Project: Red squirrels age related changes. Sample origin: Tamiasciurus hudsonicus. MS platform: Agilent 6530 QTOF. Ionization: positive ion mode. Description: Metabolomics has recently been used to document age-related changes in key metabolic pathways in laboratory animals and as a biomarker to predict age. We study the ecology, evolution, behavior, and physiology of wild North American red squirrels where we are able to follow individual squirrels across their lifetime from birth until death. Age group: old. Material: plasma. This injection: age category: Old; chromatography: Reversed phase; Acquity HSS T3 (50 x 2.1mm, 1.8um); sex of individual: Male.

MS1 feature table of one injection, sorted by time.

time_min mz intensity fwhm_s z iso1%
19.29 191.179 4.7e3 5 - -
19.29 209.191 4.3e3 5 - -
19.29 979.500 3.6e3 5 - -
19.29 947.806 3.6e3 4 - -
19.29 295.227 3.6e3 5 - -
19.29 135.117 3.1e3 5 - -
19.29 981.507 2.6e3 13 - -
19.30 852.693 5.0e3 7 - -
19.30 977.070 4.9e3 8 - -
19.30 854.556 4.4e3 5 - -
19.30 395.206 3.9e3 6 - -
19.30 357.205 3.8e3 5 - -
19.30 856.435 2.7e3 11 - -
19.32 387.215 7.2e3 5 1 23
19.33 247.169 6.9e3 5 - -
19.33 875.702 3.0e3 6 - -
19.34 850.931 6.0e3 3 - -
19.34 852.933 5.1e3 10 - -
19.34 853.056 4.3e3 10 - -
19.34 853.177 3.7e3 14 - -
19.34 551.285 3.5e3 4 - -
19.34 287.164 3.5e3 5 - -
19.35 873.687 4.4e3 5 - -
19.35 222.149 3.9e3 5 - -
19.35 855.051 3.8e3 11 2 66
19.35 983.619 3.3e3 3 - -
19.35 511.302 3.3e3 6 - -
19.35 977.912 3.3e3 4 - -
19.35 875.947 2.8e3 6 - -
19.36 776.068 1.4e4 11 - -
19.36 998.222 9.1e3 7 - -
19.36 974.784 8.8e3 10 - -
19.36 998.356 6.1e3 9 - -
19.36 979.926 3.7e3 8 - -
19.37 335.258 1.8e4 5 1 24
19.37 997.090 1.7e4 11 - -
19.37 998.079 1.4e4 12 - -
19.37 775.958 1.3e4 11 3 75
19.37 317.247 5.6e3 4 - -
19.37 299.163 4.1e3 3 - -
19.37 281.174 3.3e3 6 - -
19.37 698.464 3.0e3 8 - -
19.37 359.221 2.7e3 6 - -
19.37 985.642 2.7e3 4 - -
19.38 873.446 1.1e4 12 - -
19.38 775.844 8.8e3 7 3 133
19.38 776.397 6.2e3 8 - -
19.38 304.231 5.5e3 5 - -
19.38 983.354 4.3e3 2 - -
19.38 998.504 4.1e3 7 - -
19.38 305.245 4.0e3 5 - -
19.38 678.951 2.9e3 7 - -
19.39 972.496 1.5e4 5 - -
19.39 872.579 1.2e4 6 - -
19.39 972.640 1.2e4 11 - -
19.39 972.772 1.0e4 6 - -
19.39 975.206 5.9e3 7 - -
19.39 975.348 5.6e3 10 - -
19.39 678.854 4.1e3 6 - -
19.39 855.176 3.2e3 14 2 68
19.39 698.568 3.0e3 5 - -
19.40 754.384 1.6e4 11 - -
19.40 972.355 1.6e4 13 - -
19.40 753.725 1.4e4 11 1 31
19.40 754.597 6.2e3 4 - -
19.40 850.938 5.6e3 10 - -
19.40 852.806 4.9e3 7 - -
19.40 854.808 4.4e3 21 - -
19.40 854.927 4.1e3 15 1 44
19.40 678.941 2.9e3 6 - -
19.40 974.467 1.5e4 7 - -
19.40 974.774 1.1e4 8 - -
19.40 977.059 9.3e3 13 - -
19.40 974.919 8.0e3 14 - -
19.40 975.063 7.1e3 9 - -
19.40 972.919 7.0e3 8 - -
19.40 977.348 6.1e3 19 - -
19.40 977.492 5.4e3 11 - -
19.40 975.364 5.4e3 4 - -
19.40 325.234 4.9e3 4 - -
19.40 977.627 4.5e3 13 - -
19.40 852.659 3.6e3 5 - -
19.40 285.241 2.7e3 5 - -
19.41 977.640 4.8e3 12 - -
19.41 980.056 4.7e3 7 - -
19.41 977.781 4.6e3 17 - -
19.41 678.654 4.0e3 6 - -
19.41 982.920 3.5e3 8 - -
19.41 316.231 3.0e3 5 - -
19.41 992.361 2.9e3 5 - -
19.42 980.332 4.6e3 4 - -
19.42 983.636 4.5e3 11 - -
19.42 678.754 4.2e3 8 - -
19.42 678.844 4.2e3 5 - -
19.42 775.737 4.2e3 4 - -
19.42 983.924 3.7e3 10 1 73
19.42 982.774 3.0e3 8 - -
19.43 979.508 4.4e3 10 - -
19.43 981.220 4.0e3 15 1 84
19.43 980.626 4.0e3 4 - -
19.43 678.550 3.6e3 7 2 56
19.44 418.316 1.0e4 5 1 30
19.44 977.202 6.8e3 16 - -
19.44 851.056 4.0e3 6 - -
19.44 980.918 3.9e3 6 - -
19.44 992.504 3.0e3 12 - -
19.45 975.492 5.1e3 10 - -
19.45 975.624 3.5e3 4 - -
19.45 415.212 8.0e3 5 1 29
19.45 981.506 2.8e3 3 - -
19.45 417.279 2.7e3 4 - -
19.46 529.314 1.6e4 6 1 34
19.46 435.289 1.1e4 5 1 37
19.46 850.823 3.5e3 3 - -
19.46 943.518 2.6e3 2 - -
19.47 389.198 1.0e4 6 1 25
19.47 207.101 5.1e3 6 - -
19.47 406.223 4.9e3 6 1 27
19.47 850.439 4.7e3 5 - -
19.48 207.103 5.1e3 5 - -
19.48 427.150 4.1e3 7 1 24
19.49 271.136 3.6e3 5 - -
19.50 972.493 6.6e3 7 - -
19.50 971.916 5.9e3 8 - -
19.50 755.826 2.6e3 4 - -
19.51 277.180 3.1e3 5 - -
19.52 309.205 9.6e3 5 1 21
19.53 331.189 9.7e3 4 1 23
19.54 972.915 4.2e3 6 - -
19.55 970.934 1.1e4 10 - -
19.55 632.340 7.9e3 5 1 36
19.55 976.620 3.8e3 5 - -
19.55 213.185 2.7e3 5 - -
19.55 874.815 2.7e3 4 - -
19.55 281.175 6.7e3 3 - -
19.57 534.315 1.3e4 5 1 31
19.57 265.179 5.1e3 8 - -
19.58 874.569 2.6e3 7 - -
19.59 338.264 4.6e3 5 - -
19.60 317.248 7.2e3 5 1 25
19.60 338.268 4.9e3 4 - -
19.60 375.250 3.0e3 5 - -
19.60 305.246 3.1e3 5 - -
19.60 322.206 2.9e3 7 - -
19.61 321.205 1.4e4 5 1 22
19.62 458.349 5.7e3 5 1 33
19.62 289.178 5.6e3 6 1 20
19.62 974.649 3.1e3 3 - -
19.63 263.166 7.6e3 4 1 17
19.63 842.515 6.0e3 7 - -
19.63 295.193 3.5e3 6 - -
19.63 461.255 3.4e3 9 - -
19.63 533.274 3.2e3 7 - -
19.64 231.138 5.1e3 5 - -
19.64 849.817 5.0e3 8 - -
19.64 947.682 4.2e3 4 - -
19.64 293.176 4.0e3 5 - -
19.64 799.328 2.7e3 4 - -
19.64 847.459 2.6e3 7 - -
19.65 277.180 3.1e3 13 - -
19.65 298.275 3.0e3 5 - -
19.65 181.122 3.0e3 5 - -
19.66 850.057 4.1e3 2 - -
19.67 121.098 2.7e3 2 - -
19.69 435.200 5.3e3 6 - -
19.70 565.305 3.9e3 5 1 39
19.71 847.816 3.6e3 4 - -
19.71 414.323 3.2e3 6 - -
19.71 872.956 2.9e3 5 - -
19.72 722.267 3.9e3 4 - -
19.72 993.662 3.0e3 8 1 73
19.73 850.067 3.4e3 5 - -
19.75 850.192 2.6e3 7 - -
19.76 396.311 3.5e3 5 - -
19.77 455.316 5.4e3 5 1 41
19.77 389.231 4.5e3 6 - -
19.78 331.192 1.4e4 5 1 21
19.78 437.305 3.7e3 5 1 35
19.79 501.319 4.2e3 5 - -
19.79 479.335 3.3e3 4 - -
19.79 850.053 2.9e3 5 - -
19.80 371.206 8.6e3 5 1 23
19.80 267.195 2.8e3 10 - -
19.81 435.201 6.8e3 5 1 21
19.81 140.994 3.2e3 18 - -
19.81 808.000 2.8e3 5 - -
19.82 251.169 2.7e3 4 - -
19.82 853.068 2.7e3 4 - -
19.85 969.353 6.5e3 12 - -
19.85 287.162 3.0e3 5 - -
19.85 437.195 4.2e3 4 1 27
19.85 159.573 2.7e3 5 - -
19.86 235.169 1.2e4 5 1 18
19.86 372.311 1.1e4 5 1 26
19.86 221.153 4.4e3 6 - -
19.86 342.246 3.0e3 5 - -
19.87 263.161 4.4e3 5 - -
19.87 499.303 3.7e3 4 - -
19.87 323.117 2.6e3 3 - -
19.87 419.206 2.6e3 6 - -
